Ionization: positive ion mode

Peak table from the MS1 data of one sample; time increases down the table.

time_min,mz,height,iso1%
18.48,518.664,5.1e0,-
18.50,281.055,1.4e1,-
18.50,443.757,1.0e1,-
18.50,678.580,7.1e0,-
18.50,534.799,6.1e0,-
18.52,551.682,7.1e0,-
18.53,399.738,1.2e1,-
18.53,329.841,1.1e1,-
18.53,745.512,7.1e0,-
18.55,161.969,1.3e1,-
18.55,667.628,3.0e0,-
18.57,147.949,1.7e1,-
18.57,185.986,1.3e1,-
18.59,187.953,1.0e1,-
18.59,276.871,5.1e0,-
18.60,257.853,1.1e1,-
18.60,551.682,7.1e0,-
18.62,137.968,1.6e1,-
18.62,116.954,6.8e0,-
18.62,522.673,6.1e0,-
18.65,110.978,8.1e0,-
18.65,438.762,4.1e0,-
18.67,135.944,1.1e1,-
18.67,117.981,7.1e0,-
18.69,103.967,7.1e0,-
18.69,223.985,6.1e0,-
18.70,302.857,1.5e1,-
18.70,103.963,9.0e0,-
18.70,367.788,7.1e0,-
18.70,379.833,6.1e0,-
18.72,403.747,1.4e1,-
18.74,298.088,1.1e1,-
18.74,157.972,3.0e0,-
18.76,253.864,9.1e0,-
18.76,110.974,6.1e0,-
18.76,495.738,5.1e0,-
18.77,163.940,1.2e1,-
18.77,481.745,5.1e0,-
18.79,298.860,1.2e1,-
18.79,442.761,8.1e0,-
